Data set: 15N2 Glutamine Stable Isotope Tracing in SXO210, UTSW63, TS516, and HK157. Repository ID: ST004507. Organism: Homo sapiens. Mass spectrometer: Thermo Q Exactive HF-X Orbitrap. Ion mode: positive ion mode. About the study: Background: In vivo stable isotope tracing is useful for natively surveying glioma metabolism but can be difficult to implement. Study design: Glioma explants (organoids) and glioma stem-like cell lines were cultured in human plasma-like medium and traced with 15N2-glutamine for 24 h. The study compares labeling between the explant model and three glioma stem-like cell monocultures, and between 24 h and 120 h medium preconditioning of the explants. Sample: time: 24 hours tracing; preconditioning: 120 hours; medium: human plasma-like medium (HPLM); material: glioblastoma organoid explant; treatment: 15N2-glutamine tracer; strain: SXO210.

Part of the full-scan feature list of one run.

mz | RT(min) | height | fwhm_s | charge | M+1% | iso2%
305.016 | 9.46 | 6.7e4 | 9 | - | - | -
122.057 | 9.46 | 5.9e4 | 13 | - | - | -
212.039 | 9.46 | 5.3e4 | 13 | - | - | -
236.899 | 9.46 | 4.9e4 | 23 | - | - | -
304.300 | 9.46 | 4.7e4 | 7 | - | - | -
360.995 | 9.46 | 4.1e4 | 16 | - | - | -
305.000 | 9.48 | 1.3e5 | 15 | - | - | -
158.922 | 9.48 | 1.0e5 | 33 | - | - | -
180.904 | 9.48 | 8.0e4 | 29 | - | - | -
207.017 | 9.48 | 7.3e4 | 7 | - | - | -
207.005 | 9.48 | 3.7e4 | 10 | - | - | -
196.878 | 9.48 | 3.6e4 | 26 | - | - | -
298.992 | 9.50 | 8.1e4 | 10 | - | - | -
366.027 | 9.50 | 4.7e4 | 26 | - | - | -
346.929 | 9.50 | 3.3e4 | 8 | - | - | -
377.228 | 9.50 | 3.3e4 | 80 | - | - | -
124.087 | 9.52 | 3.9e5 | 12 | - | - | -
261.036 | 9.52 | 1.8e5 | 12 | - | - | -
243.026 | 9.54 | 3.8e5 | 12 | - | - | -
91.054 | 9.54 | 2.6e5 | 12 | - | - | -
242.642 | 9.54 | 1.8e5 | 14 | 2 | 26 | -
164.930 | 9.54 | 5.9e4 | 21 | - | - | -
127.039 | 9.54 | 3.4e4 | 12 | - | - | -
118.110 | 9.56 | 4.2e4 | 27 | - | - | -
273.036 | 9.58 | 8.9e4 | 12 | - | - | -
313.029 | 9.58 | 6.7e4 | 10 | - | - | -
237.015 | 9.58 | 4.8e4 | 7 | - | - | -
304.299 | 9.58 | 4.1e4 | 6 | - | - | -
335.011 | 9.58 | 3.4e4 | 10 | - | - | -
430.091 | 9.60 | 8.8e4 | 13 | - | - | -
286.989 | 9.60 | 5.8e4 | 9 | - | - | -
102.066 | 9.60 | 3.5e4 | 45 | - | - | -
74.097 | 9.61 | 1.1e6 | 24 | - | - | -
89.071 | 9.61 | 1.6e5 | 70 | - | - | -
219.005 | 9.61 | 9.5e4 | 14 | - | - | -
427.094 | 9.61 | 4.3e4 | 10 | - | - | -
160.097 | 9.61 | 3.8e4 | 21 | - | - | -
100.039 | 9.61 | 3.4e4 | 39 | - | - | -
448.120 | 9.63 | 4.5e4 | 26 | - | - | -
75.057 | 9.63 | 3.9e4 | 5 | - | - | -
391.283 | 9.63 | 3.6e4 | 60 | - | - | -
311.995 | 9.63 | 3.3e4 | 16 | - | - | -
118.123 | 9.65 | 8.2e5 | 16 | - | - | -
156.081 | 9.65 | 4.8e4 | 17 | - | - | -
224.063 | 9.65 | 4.3e4 | 22 | - | - | -
370.121 | 9.65 | 3.6e4 | 44 | - | - | -
174.896 | 9.65 | 3.3e4 | 22 | - | - | -
171.113 | 9.67 | 8.5e5 | 13 | - | - | -
124.087 | 9.67 | 4.1e5 | 12 | 1 | 9 | -
131.118 | 9.67 | 1.6e5 | 21 | - | - | -
212.154 | 9.67 | 4.4e4 | 8 | - | - | -
188.128 | 9.67 | 3.5e4 | 20 | - | - | -
244.932 | 9.67 | 3.3e4 | 8 | - | - | -
114.091 | 9.69 | 7.2e5 | 184 | - | - | -
97.040 | 9.69 | 1.2e5 | 36 | - | - | -
156.080 | 9.69 | 4.9e4 | 16 | - | - | -
359.028 | 9.69 | 4.2e4 | 99 | - | - | -
126.066 | 9.69 | 3.3e4 | 17 | - | - | -
178.992 | 9.71 | 6.3e4 | 9 | - | - | -
74.071 | 9.71 | 6.1e4 | 24 | - | - | -
194.966 | 9.71 | 4.2e4 | 9 | - | - | -
75.057 | 9.71 | 3.6e4 | 12 | - | - | -
122.090 | 9.73 | 3.5e4 | 13 | - | - | -
212.078 | 9.73 | 3.4e4 | 32 | - | - | -
212.101 | 9.75 | 1.5e5 | 45 | - | - | -
122.079 | 9.77 | 1.0e5 | 9 | - | - | -
74.061 | 9.77 | 7.5e4 | 23 | - | - | -
112.076 | 9.77 | 4.4e4 | 15 | - | - | -
236.149 | 9.77 | 3.5e4 | 37 | - | - | -
400.886 | 9.77 | 3.5e4 | 27 | - | - | -
251.054 | 9.77 | 3.4e4 | 14 | - | - | -
190.071 | 9.79 | 3.5e4 | 129 | - | - | -
122.106 | 9.81 | 7.5e4 | 14 | - | - | -
365.061 | 9.81 | 6.3e4 | 8 | - | - | -
260.197 | 9.81 | 5.8e4 | 17 | - | - | -
206.067 | 9.81 | 5.2e4 | 22 | - | - | -
136.112 | 9.81 | 4.3e4 | 24 | - | - | -
406.005 | 9.81 | 3.6e4 | 6 | - | - | -
584.087 | 9.81 | 3.5e4 | 9 | - | - | -
364.064 | 9.83 | 6.0e4 | 10 | - | - | -
98.984 | 9.85 | 3.0e5 | 10 | - | - | -
502.372 | 9.85 | 1.2e5 | 13 | 1 | 39 | -
405.008 | 9.85 | 1.2e5 | 10 | - | - | -
546.398 | 9.85 | 1.0e5 | 15 | - | - | -
121.065 | 9.85 | 5.1e4 | 19 | - | - | -
403.182 | 9.85 | 5.0e4 | 8 | - | - | -
155.154 | 9.85 | 4.6e4 | 64 | - | - | -
398.951 | 9.85 | 3.7e4 | 9 | - | - | -
127.039 | 9.87 | 4.8e5 | 9 | - | - | -
283.018 | 9.87 | 4.7e5 | 10 | 1 | 7 | -
278.063 | 9.87 | 2.5e5 | 10 | - | - | -
207.005 | 9.87 | 1.8e5 | 9 | - | - | -
243.026 | 9.87 | 1.2e5 | 13 | - | - | -
298.992 | 9.87 | 1.1e5 | 10 | - | - | -
109.028 | 9.87 | 9.2e4 | 10 | - | - | -
360.995 | 9.87 | 7.5e4 | 14 | - | - | -
140.010 | 9.87 | 6.1e4 | 9 | - | - | -
130.159 | 9.87 | 5.7e4 | 81 | - | - | -
99.044 | 9.87 | 4.0e4 | 16 | - | - | -
225.016 | 9.89 | 4.0e5 | 10 | - | - | -
